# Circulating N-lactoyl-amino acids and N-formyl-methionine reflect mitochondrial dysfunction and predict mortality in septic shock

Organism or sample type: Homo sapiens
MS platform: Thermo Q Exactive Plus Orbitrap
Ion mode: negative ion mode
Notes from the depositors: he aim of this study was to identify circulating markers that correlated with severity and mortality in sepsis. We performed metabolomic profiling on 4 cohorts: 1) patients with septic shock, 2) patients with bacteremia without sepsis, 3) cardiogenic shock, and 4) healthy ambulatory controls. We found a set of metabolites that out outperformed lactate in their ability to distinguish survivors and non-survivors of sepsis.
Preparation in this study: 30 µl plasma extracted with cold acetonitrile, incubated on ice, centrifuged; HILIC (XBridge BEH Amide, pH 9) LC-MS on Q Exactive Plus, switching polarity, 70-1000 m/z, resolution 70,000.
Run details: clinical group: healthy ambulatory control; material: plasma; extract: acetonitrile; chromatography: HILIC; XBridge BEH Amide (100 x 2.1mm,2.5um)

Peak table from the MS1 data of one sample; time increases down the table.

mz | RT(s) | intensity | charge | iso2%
225.060 | 87 | 7.3e5 | 2 | -
299.259 | 87 | 7.2e5 | 1 | -
211.171 | 87 | 7.1e5 | - | -
269.212 | 87 | 7.1e5 | 1 | -
156.067 | 87 | 5.3e5 | - | -
155.062 | 87 | 4.5e5 | - | -
185.155 | 87 | 4.5e5 | - | -
188.002 | 87 | 4.3e5 | - | -
223.134 | 87 | 3.6e5 | - | -
146.061 | 87 | 3.4e5 | - | -
431.317 | 87 | 3.2e5 | 1 | -
130.066 | 87 | 2.2e5 | - | -
190.051 | 87 | 1.9e5 | - | -
223.029 | 87 | 1.9e5 | - | -
559.474 | 87 | 1.8e5 | - | -
319.228 | 87 | 1.6e5 | - | -
179.083 | 87 | 1.6e5 | - | -
188.986 | 87 | 1.4e5 | - | -
204.981 | 87 | 1.4e5 | - | -
321.243 | 87 | 1.3e5 | - | -
235.134 | 87 | 1.3e5 | - | -
363.252 | 87 | 1.2e5 | - | -
232.059 | 87 | 1.1e5 | - | -
159.058 | 87 | 1.0e5 | - | -
146.008 | 87 | 9.7e4 | - | -
361.238 | 87 | 8.5e4 | - | -
122.033 | 87 | 7.7e4 | - | -
136.040 | 87 | 6.0e4 | - | -
293.213 | 89 | 7.1e5 | 1 | -
267.197 | 89 | 7.0e5 | 1 | -
312.823 | 89 | 4.3e5 | - | -
892.608 | 89 | 3.9e5 | 1 | -
212.075 | 89 | 3.1e5 | - | -
419.208 | 89 | 3.0e5 | - | -
329.176 | 89 | 2.9e5 | - | -
94.030 | 89 | 2.6e5 | - | -
291.125 | 89 | 1.7e5 | - | -
209.155 | 89 | 1.4e5 | - | -
345.244 | 89 | 1.4e5 | - | -
890.592 | 89 | 1.2e5 | - | -
